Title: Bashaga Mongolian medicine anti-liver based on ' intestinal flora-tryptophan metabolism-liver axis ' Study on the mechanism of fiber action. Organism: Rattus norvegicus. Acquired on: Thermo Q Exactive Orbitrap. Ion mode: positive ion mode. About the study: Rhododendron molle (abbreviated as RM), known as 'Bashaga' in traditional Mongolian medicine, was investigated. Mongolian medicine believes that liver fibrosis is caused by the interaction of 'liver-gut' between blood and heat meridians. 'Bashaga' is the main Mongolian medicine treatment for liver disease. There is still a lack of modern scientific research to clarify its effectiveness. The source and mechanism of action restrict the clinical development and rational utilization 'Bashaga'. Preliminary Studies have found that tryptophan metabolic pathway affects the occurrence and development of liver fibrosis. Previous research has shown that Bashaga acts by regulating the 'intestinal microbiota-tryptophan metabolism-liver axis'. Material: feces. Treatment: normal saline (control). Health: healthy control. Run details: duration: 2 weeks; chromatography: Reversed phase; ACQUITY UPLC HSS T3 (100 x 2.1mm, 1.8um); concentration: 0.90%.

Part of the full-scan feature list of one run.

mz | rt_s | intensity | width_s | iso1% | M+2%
133.0499 | 83 | 6.9e5 | 10 | - | -
243.1455 | 83 | 6.2e5 | 10 | - | -
238.1288 | 83 | 6.1e5 | 10 | - | -
189.0873 | 83 | 6.1e5 | 12 | - | -
216.9798 | 83 | 5.8e5 | 21 | - | -
258.0978 | 83 | 5.0e5 | 12 | - | -
161.0298 | 83 | 4.8e5 | 10 | - | -
276.1922 | 83 | 4.4e5 | 12 | - | -
292.1143 | 83 | 4.1e5 | 12 | - | -
264.1082 | 83 | 4.1e5 | 17 | - | -
129.0662 | 83 | 4.1e5 | 12 | - | -
256.1294 | 83 | 3.5e5 | 12 | - | -
167.9746 | 83 | 3.1e5 | 19 | - | -
333.1772 | 83 | 3.1e5 | 12 | - | -
296.1347 | 83 | 2.9e5 | 13 | - | -
151.0869 | 83 | 2.8e5 | 10 | - | -
323.1452 | 83 | 2.1e5 | 23 | - | -
174.0765 | 85 | 1.5e6 | 15 | - | -
162.0764 | 85 | 1.5e6 | 14 | - | -
235.0928 | 85 | 1.1e6 | 10 | - | -
216.1235 | 85 | 9.8e5 | 15 | - | -
164.9849 | 85 | 9.5e5 | 8 | - | -
258.0770 | 85 | 8.6e5 | 8 | - | -
338.1825 | 85 | 8.4e5 | 10 | - | -
281.0710 | 85 | 8.2e5 | 10 | - | -
273.0821 | 85 | 7.9e5 | 8 | - | -
234.1340 | 85 | 7.8e5 | 15 | - | -
133.0598 | 85 | 7.7e5 | 8 | - | -
248.1244 | 85 | 7.5e5 | 10 | - | -
435.0168 | 85 | 7.1e5 | 12 | - | -
307.0115 | 85 | 5.9e5 | 15 | - | -
154.9669 | 85 | 5.4e5 | 17 | - | -
117.1028 | 85 | 2.6e5 | 15 | - | -
178.0713 | 85 | 2.4e5 | 10 | - | -
244.0795 | 87 | 1.8e6 | 12 | - | -
280.0519 | 87 | 1.7e6 | 17 | - | -
456.0565 | 87 | 1.6e6 | 8 | - | -
266.1237 | 87 | 1.5e6 | 12 | - | -
361.0783 | 87 | 1.5e6 | 13 | 24 | -
707.2222 | 87 | 1.4e6 | 13 | - | -
292.1031 | 87 | 1.4e6 | 8 | - | -
205.0822 | 87 | 1.3e6 | 10 | - | -
547.0959 | 87 | 1.2e6 | 8 | - | -
619.1162 | 87 | 1.1e6 | 6 | - | -
203.1030 | 87 | 1.1e6 | 15 | - | -
198.9692 | 87 | 1.1e6 | 15 | - | -
221.1136 | 87 | 1.1e6 | 8 | - | -
303.1667 | 87 | 1.0e6 | 11 | - | -
275.9932 | 87 | 9.6e5 | 15 | - | -
265.0464 | 87 | 9.3e5 | 10 | - | -
113.0004 | 87 | 9.0e5 | 12 | - | -
262.1037 | 87 | 8.9e5 | 10 | - | -
367.0327 | 87 | 8.7e5 | 15 | - | -
220.1183 | 87 | 8.7e5 | 17 | - | -
226.0825 | 87 | 8.3e5 | 6 | - | -
109.0290 | 87 | 8.2e5 | 12 | - | -
411.0989 | 87 | 7.7e5 | 13 | - | -
374.1561 | 87 | 7.4e5 | 8 | - | -
441.0535 | 87 | 7.3e5 | 11 | - | -
248.1133 | 87 | 7.2e5 | 19 | - | -
215.9957 | 87 | 6.7e5 | 13 | - | -
258.0064 | 87 | 6.5e5 | 17 | - | -
289.0921 | 87 | 6.1e5 | 8 | - | -
324.1294 | 87 | 5.8e5 | 19 | - | -
499.0754 | 87 | 5.3e5 | 15 | - | -
276.0169 | 87 | 5.0e5 | 21 | - | -
271.0464 | 87 | 4.9e5 | 17 | - | -
232.9747 | 87 | 4.8e5 | 15 | - | -
322.0223 | 87 | 4.8e5 | 17 | - | -
383.0277 | 87 | 4.8e5 | 17 | - | -
252.1445 | 87 | 4.6e5 | 13 | - | -
438.0462 | 87 | 4.5e5 | 8 | - | -
649.2189 | 87 | 4.5e5 | 11 | - | -
460.0387 | 87 | 4.3e5 | 15 | - | -
209.0499 | 87 | 3.6e5 | 13 | - | -
200.0922 | 87 | 3.4e5 | 17 | - | -
243.1343 | 87 | 3.4e5 | 19 | - | -
255.1343 | 90 | 1.6e6 | 13 | - | -
366.1400 | 90 | 1.4e6 | 11 | - | -
384.1506 | 90 | 1.2e6 | 8 | - | -
487.1665 | 90 | 1.2e6 | 11 | - | -
126.0554 | 90 | 1.2e6 | 13 | - | -
216.0983 | 90 | 1.1e6 | 13 | - | -
391.1826 | 90 | 8.6e5 | 13 | - | -
253.1295 | 90 | 7.7e5 | 8 | - | -
321.1297 | 90 | 7.5e5 | 13 | - | -
295.1028 | 90 | 7.5e5 | 15 | - | -
231.0980 | 90 | 7.4e5 | 13 | - | -
330.1398 | 90 | 6.7e5 | 19 | - | -
355.0782 | 90 | 6.7e5 | 11 | - | -
191.1030 | 90 | 5.8e5 | 19 | - | -
218.1138 | 90 | 5.5e5 | 17 | - | -
187.0717 | 90 | 5.5e5 | 19 | - | -
278.1238 | 90 | 5.2e5 | 19 | - | -
232.0931 | 90 | 5.2e5 | 13 | - | -
185.0924 | 90 | 5.2e5 | 17 | - | -
292.1396 | 90 | 5.1e5 | 11 | - | -
276.1558 | 90 | 5.0e5 | 27 | - | -
229.1186 | 90 | 4.7e5 | 25 | - | -
241.1298 | 90 | 4.5e5 | 8 | - | -
250.0933 | 90 | 4.5e5 | 25 | - | -
291.1192 | 90 | 4.1e5 | 17 | - | -
216.0870 | 90 | 4.0e5 | 12 | - | -
186.0877 | 90 | 3.8e5 | 23 | - | -
317.1460 | 90 | 3.7e5 | 21 | - | -
275.1242 | 90 | 3.6e5 | 14 | - | -
299.1354 | 90 | 3.6e5 | 15 | - | -
217.0822 | 90 | 3.6e5 | 13 | - | -
379.0327 | 90 | 3.5e5 | 15 | - | -
241.1184 | 90 | 3.5e5 | 13 | - | -
300.1294 | 90 | 3.3e5 | 26 | - | -
100.0763 | 90 | 3.0e5 | 11 | - | -
265.0925 | 90 | 2.7e5 | 19 | - | -
171.1131 | 90 | 2.6e5 | 17 | - | -
256.0930 | 90 | 2.2e5 | 11 | - | -
246.1088 | 92 | 1.8e6 | 11 | - | -
157.0611 | 92 | 1.7e6 | 11 | - | -
229.1299 | 92 | 1.5e6 | 11 | - | -
198.0877 | 92 | 1.4e6 | 15 | - | -
227.1142 | 92 | 1.4e6 | 11 | - | -
208.1547 | 92 | 1.4e6 | 13 | - | -
233.1136 | 92 | 1.3e6 | 13 | - | -
259.1404 | 92 | 1.2e6 | 13 | - | -
301.1510 | 92 | 1.2e6 | 13 | - | -
522.2039 | 92 | 1.1e6 | 13 | - | -
188.0921 | 92 | 1.1e6 | 21 | - | -
171.0767 | 92 | 1.0e6 | 13 | - | -
245.1136 | 92 | 9.8e5 | 13 | - | -
173.0924 | 92 | 9.1e5 | 21 | - | -
201.0873 | 92 | 8.9e5 | 11 | - | -
389.1926 | 92 | 8.6e5 | 9 | - | -
174.0877 | 92 | 8.6e5 | 11 | - | -
143.0819 | 92 | 7.8e5 | 13 | - | -
230.1139 | 92 | 7.5e5 | 15 | - | -
187.1080 | 92 | 7.3e5 | 11 | - | -
232.1185 | 92 | 6.8e5 | 15 | - | -
148.1435 | 92 | 6.4e5 | 6 | - | -
170.0815 | 92 | 6.3e5 | 19 | - | -
128.0710 | 92 | 6.2e5 | 27 | - | -
320.1456 | 92 | 5.9e5 | 13 | - | -
131.1183 | 92 | 5.8e5 | 17 | - | -
272.1720 | 92 | 5.6e5 | 11 | - | -
142.0865 | 92 | 5.5e5 | 15 | - | -
150.1403 | 92 | 5.5e5 | 11 | - | -
204.1234 | 92 | 5.3e5 | 13 | - | -
172.1084 | 92 | 5.2e5 | 9 | - | -
217.1187 | 92 | 4.9e5 | 23 | - | -
388.1820 | 92 | 4.8e5 | 15 | - | -
205.1187 | 92 | 4.7e5 | 21 | - | -
371.1823 | 92 | 4.7e5 | 9 | - | -
222.1345 | 92 | 4.6e5 | 25 | - | -
255.1453 | 92 | 4.5e5 | 25 | - | -
274.1035 | 92 | 4.4e5 | 6 | - | -
242.1027 | 92 | 4.4e5 | 11 | - | -
113.0239 | 92 | 4.0e5 | 68 | - | -
254.1139 | 92 | 3.8e5 | 23 | - | -
172.0971 | 92 | 3.5e5 | 21 | - | -
222.0881 | 92 | 3.4e5 | 9 | - | -
135.0920 | 92 | 3.2e5 | 9 | - | -
297.1562 | 92 | 3.1e5 | 9 | - | -
259.1040 | 92 | 3.1e5 | 9 | - | -
111.0446 | 92 | 2.9e5 | 51 | - | -
264.0771 | 92 | 2.8e5 | 17 | - | -
266.1601 | 94 | 1.6e6 | 13 | - | -
322.1500 | 94 | 1.0e6 | 11 | - | -
148.1417 | 94 | 7.8e5 | 11 | - | -
558.0882 | 94 | 7.2e5 | 11 | - | -
262.1289 | 94 | 6.5e5 | 17 | - | -
315.1553 | 94 | 6.3e5 | 9 | - | -
202.1077 | 94 | 5.9e5 | 15 | - | -
532.1368 | 94 | 5.9e5 | 9 | 54 | -
288.1446 | 94 | 4.2e5 | 11 | - | -
212.1034 | 94 | 4.0e5 | 11 | - | -
306.1554 | 94 | 3.9e5 | 11 | - | -
274.1878 | 94 | 3.6e5 | 9 | - | -
129.0550 | 94 | 2.6e5 | 26 | - | -
126.0918 | 94 | 2.4e5 | 11 | - | -
363.1403 | 94 | 2.0e5 | 11 | - | -
527.1589 | 96 | 8.3e5 | 19 | - | -
272.0655 | 96 | 6.5e5 | 9 | - | -
439.0539 | 96 | 5.4e5 | 13 | - | -
335.0952 | 96 | 4.6e5 | 21 | - | -
125.9865 | 96 | 4.4e5 | 7 | - | -
123.0557 | 96 | 4.3e5 | 34 | - | -
605.1012 | 96 | 3.8e5 | 9 | - | -
413.0382 | 96 | 3.5e5 | 19 | - | -
200.0447 | 96 | 3.5e5 | 7 | - | -
442.1047 | 96 | 3.0e5 | 9 | - | -
246.9903 | 96 | 2.8e5 | 21 | - | -
595.0728 | 96 | 2.7e5 | 11 | - | -
188.9848 | 96 | 2.7e5 | 15 | - | -
231.6138 | 96 | 2.7e5 | 11 | - | -
200.9848 | 96 | 2.6e5 | 13 | - | -
172.9774 | 98 | 1.5e6 | 20 | - | -
173.9852 | 98 | 1.4e6 | 15 | - | -
127.9798 | 98 | 8.6e5 | 13 | - | -
142.9593 | 98 | 8.1e5 | 56 | - | -
140.9619 | 98 | 5.8e5 | 56 | - | -
406.1325 | 98 | 5.5e5 | 19 | - | -
149.9613 | 98 | 5.3e5 | 20 | - | -
104.9639 | 98 | 5.0e5 | 13 | - | -
162.9929 | 98 | 3.1e5 | 15 | - | -
186.9813 | 98 | 2.8e5 | 52 | - | -
150.9691 | 98 | 2.6e5 | 15 | - | -
130.9821 | 98 | 1.9e5 | 22 | - | -
114.9719 | 98 | 1.9e5 | 48 | - | -
145.9902 | 100 | 4.0e5 | 13 | - | -
305.0850 | 100 | 3.7e5 | 28 | - | -
144.9826 | 100 | 2.9e5 | 22 | - | -
102.9709 | 100 | 1.4e5 | 30 | - | -
190.9879 | 103 | 2.1e5 | 15 | - | -
115.9645 | 103 | 2.0e5 | 26 | - | -
116.9662 | 103 | 1.5e5 | 11 | - | -
146.9616 | 105 | 6.4e5 | 54 | - | -
126.9559 | 105 | 2.1e5 | 17 | - | -
142.9560 | 105 | 1.6e5 | 45 | - | -
187.0578 | 105 | 1.4e5 | 9 | - | -
153.0912 | 105 | 1.2e5 | 43 | - | -
236.1736 | 105 | 9.7e4 | 22 | - | -
146.0603 | 105 | 9.3e4 | 22 | - | -
217.0686 | 107 | 5.8e5 | 20 | - | -
176.9597 | 107 | 4.7e5 | 30 | - | -
136.0218 | 107 | 1.9e5 | 50 | - | -
308.9001 | 107 | 1.4e5 | 41 | - | -
105.9353 | 107 | 9.8e4 | 24 | - | -
146.0300 | 107 | 9.8e4 | 24 | - | -
129.9590 | 107 | 9.8e4 | 11 | - | -
143.9673 | 107 | 8.3e4 | 13 | - | -
229.9750 | 109 | 6.4e5 | 15 | - | -
182.9622 | 109 | 4.6e5 | 58 | - | -
137.9644 | 109 | 4.3e5 | 62 | - | -
151.9378 | 109 | 2.3e5 | 32 | - | -
234.9539 | 109 | 2.1e5 | 13 | - | -
305.8998 | 109 | 2.0e5 | 22 | - | -
377.0171 | 109 | 1.8e5 | 24 | - | -
108.9588 | 109 | 1.8e5 | 45 | - | -
183.9695 | 109 | 1.7e5 | 20 | - | -
143.9972 | 109 | 1.6e5 | 35 | - | -
221.9626 | 109 | 1.6e5 | 35 | - | -
242.8921 | 109 | 1.4e5 | 22 | - | -
161.0964 | 109 | 1.4e5 | 45 | - | -
167.9749 | 109 | 1.4e5 | 13 | - | -
156.9752 | 109 | 1.3e5 | 30 | - | -
324.2175 | 109 | 1.3e5 | 13 | - | -
206.9590 | 109 | 1.3e5 | 13 | - | -
295.8709 | 109 | 1.3e5 | 22 | - | -
128.9715 | 109 | 1.1e5 | 41 | - | -
225.8858 | 109 | 1.1e5 | 28 | - | -
201.8651 | 109 | 9.9e4 | 22 | - | -
280.1627 | 109 | 9.1e4 | 24 | - | -
228.2326 | 109 | 9.1e4 | 13 | - | -
113.9682 | 109 | 9.0e4 | 9 | - | -
108.9143 | 109 | 9.0e4 | 19 | - | -
153.9982 | 109 | 8.9e4 | 17 | - | -
312.0016 | 109 | 8.5e4 | 13 | - | -
118.9431 | 111 | 1.5e6 | 35 | 6 | -
157.9742 | 111 | 1.1e6 | 54 | - | -
276.8971 | 111 | 6.8e5 | 26 | - | -
184.9860 | 111 | 6.2e5 | 64 | - | -
163.9652 | 111 | 5.5e5 | 50 | - | -
176.1285 | 111 | 4.3e5 | 11 | - | -
160.9698 | 111 | 3.7e5 | 52 | - | -
140.9960 | 111 | 3.6e5 | 52 | - | -
116.9724 | 111 | 3.0e5 | 56 | - | -
340.1243 | 111 | 2.9e5 | 28 | - | -
177.9800 | 111 | 2.8e5 | 48 | - | -
282.8837 | 111 | 2.7e5 | 39 | - | -
141.9532 | 111 | 2.6e5 | 35 | - | -
241.8841 | 111 | 2.4e5 | 26 | - | -
133.9271 | 111 | 2.3e5 | 48 | - | -
247.9856 | 111 | 1.8e5 | 15 | - | -
129.9793 | 111 | 1.8e5 | 35 | - | -
275.8892 | 111 | 1.8e5 | 22 | - | -
117.9802 | 111 | 1.7e5 | 41 | - | -
115.9798 | 111 | 1.6e5 | 35 | - | -
208.1183 | 111 | 1.5e5 | 19 | - | -
142.9914 | 111 | 1.5e5 | 45 | - | -
157.9902 | 111 | 1.4e5 | 19 | - | -
179.9718 | 111 | 1.4e5 | 32 | - | -
281.8759 | 111 | 1.4e5 | 19 | - | -
177.9567 | 111 | 1.4e5 | 28 | - | -
193.9304 | 111 | 1.3e5 | 24 | - | -
211.9314 | 111 | 1.3e5 | 13 | - | -
116.9522 | 111 | 1.0e5 | 24 | - | -
116.9477 | 111 | 1.0e5 | 17 | - | -
167.4630 | 111 | 9.9e4 | 13 | - | -
128.0346 | 111 | 9.4e4 | 24 | - | -
303.8841 | 111 | 9.0e4 | 22 | - | -
156.9829 | 111 | 8.9e4 | 24 | - | -
262.8779 | 111 | 8.7e4 | 19 | - | -
199.0168 | 111 | 8.4e4 | 13 | - | -
254.8888 | 111 | 8.3e4 | 15 | - | -
158.9725 | 113 | 3.2e5 | 37 | - | -
178.0501 | 113 | 1.6e5 | 43 | - | -
187.9644 | 113 | 1.5e5 | 43 | - | -
114.9486 | 113 | 1.2e5 | 24 | - | -
164.9484 | 113 | 1.0e5 | 24 | - | -
117.9351 | 113 | 1.0e5 | 22 | - | -
203.1070 | 113 | 9.2e4 | 39 | - | -
119.9756 | 113 | 9.1e4 | 15 | - | -
113.9601 | 113 | 8.6e4 | 22 | - | -
127.0757 | 113 | 8.5e4 | 22 | - | -
135.0443 | 116 | 8.6e4 | 20 | - | -
121.0652 | 116 | 8.5e4 | 11 | - | -
151.0756 | 116 | 8.3e4 | 22 | - | -
106.0505 | 118 | 2.9e5 | 17 | - | -
150.0270 | 118 | 2.4e5 | 50 | - | -
219.1748 | 118 | 1.4e5 | 34 | - | -
164.0344 | 118 | 1.4e5 | 41 | - | -
311.0063 | 118 | 1.1e5 | 20 | - | -
148.9773 | 120 | 1.2e6 | 47 | - | -
219.0979 | 120 | 1.1e6 | 13 | 10 | -
136.9534 | 120 | 7.5e5 | 28 | - | -
172.0607 | 120 | 5.8e5 | 37 | - | -
145.9547 | 120 | 5.1e5 | 58 | - | -
188.1033 | 120 | 4.5e5 | 9 | - | -
218.0114 | 120 | 4.1e5 | 13 | - | -
176.9722 | 120 | 3.7e5 | 45 | - | -
172.1083 | 120 | 3.4e5 | 15 | - | -
100.9323 | 120 | 2.9e5 | 50 | - | -
116.9666 | 120 | 2.8e5 | 30 | - | -
140.0822 | 120 | 2.0e5 | 13 | - | -
163.9405 | 120 | 1.8e5 | 39 | - | -
253.8809 | 120 | 1.8e5 | 26 | - | -
178.9601 | 120 | 1.4e5 | 41 | - | -
141.9664 | 120 | 1.3e5 | 24 | - | -
146.9378 | 120 | 1.1e5 | 19 | - | -
233.0636 | 120 | 1.1e5 | 6 | - | -
217.9750 | 120 | 1.1e5 | 13 | - | -
198.9783 | 120 | 9.8e4 | 22 | - | -
219.8759 | 120 | 9.5e4 | 17 | - | -
130.9668 | 122 | 1.4e6 | 41 | - | -
264.8732 | 122 | 6.8e5 | 28 | - | -
107.9510 | 122 | 6.6e5 | 41 | - | -
149.9406 | 122 | 6.2e5 | 50 | - | -
135.9457 | 122 | 5.9e5 | 32 | - | -
224.1397 | 122 | 5.3e5 | 17 | - | -
162.9691 | 122 | 3.7e5 | 26 | - | -
125.9614 | 122 | 3.3e5 | 43 | - | -
246.8625 | 122 | 2.2e5 | 24 | - | -
277.1033 | 122 | 2.1e5 | 24 | - | -
153.9562 | 122 | 2.0e5 | 30 | - | -
160.9645 | 122 | 1.9e5 | 48 | - | -
148.0429 | 122 | 1.8e5 | 11 | - | -
201.9723 | 122 | 1.7e5 | 28 | - | -
143.9630 | 122 | 1.7e5 | 45 | - | -
236.8782 | 122 | 1.6e5 | 28 | - | -
248.9012 | 122 | 1.5e5 | 22 | - | -
334.1134 | 122 | 1.0e5 | 13 | - | -
159.9746 | 122 | 9.3e4 | 19 | - | -
141.0913 | 122 | 8.8e4 | 24 | - | -
162.0764 | 124 | 9.3e5 | 13 | - | -
166.0502 | 124 | 3.1e5 | 15 | - | -
262.9852 | 124 | 2.7e5 | 11 | - | -
139.9824 | 124 | 2.2e5 | 32 | - | -
121.0289 | 124 | 1.8e5 | 32 | - | -
229.1437 | 124 | 1.6e5 | 45 | - | -
203.9594 | 124 | 1.6e5 | 43 | - | -
316.1031 | 124 | 1.5e5 | 19 | - | -
379.1213 | 124 | 8.9e4 | 26 | - | -
132.1023 | 126 | 1.8e6 | 11 | - | -
162.1127 | 126 | 1.7e6 | 11 | - | -
169.9902 | 126 | 1.0e6 | 11 | - | -
190.1077 | 126 | 9.1e5 | 13 | - | -
250.1288 | 126 | 7.5e5 | 11 | - | -
241.9749 | 126 | 7.1e5 | 11 | - | -
203.1142 | 126 | 5.3e5 | 11 | - | -
204.0441 | 126 | 4.4e5 | 13 | - | -
246.1449 | 126 | 4.3e5 | 11 | - | -
361.0784 | 126 | 4.1e5 | 11 | - | -
259.9855 | 126 | 2.9e5 | 11 | - | -
202.1077 | 126 | 2.9e5 | 17 | - | -
363.1403 | 126 | 2.7e5 | 11 | - | -
126.0918 | 126 | 2.6e5 | 13 | - | -
139.0393 | 126 | 2.3e5 | 41 | - | -
246.0612 | 126 | 2.2e5 | 11 | - | -
147.1129 | 126 | 2.2e5 | 11 | - | -
148.0971 | 126 | 2.1e5 | 13 | - | -
264.1082 | 126 | 1.9e5 | 19 | - | -
129.0662 | 126 | 1.8e5 | 21 | - | -
271.2635 | 126 | 1.7e5 | 43 | - | -
199.1809 | 126 | 1.7e5 | 43 | - | -
198.0764 | 126 | 1.6e5 | 13 | - | -
164.0708 | 126 | 1.6e5 | 15 | - | -
109.1017 | 126 | 1.4e5 | 43 | - | -
263.1242 | 126 | 1.3e5 | 15 | - | -
605.1009 | 126 | 1.2e5 | 24 | - | -
112.0511 | 128 | 1.8e6 | 9 | - | -
137.0592 | 128 | 1.7e6 | 9 | - | -
195.1132 | 128 | 1.6e6 | 11 | 12 | -
266.1601 | 128 | 1.6e6 | 9 | - | -
280.1394 | 128 | 1.4e6 | 11 | 11 | -
204.1234 | 128 | 1.4e6 | 11 | - | -
152.0709 | 128 | 1.3e6 | 11 | - | -
144.1022 | 128 | 1.3e6 | 11 | - | -
189.1237 | 128 | 1.2e6 | 9 | - | -
219.1343 | 128 | 1.2e6 | 9 | - | -
230.1138 | 128 | 1.1e6 | 11 | - | -
218.1390 | 128 | 1.1e6 | 9 | - | -
141.0661 | 128 | 1.1e6 | 11 | - | -
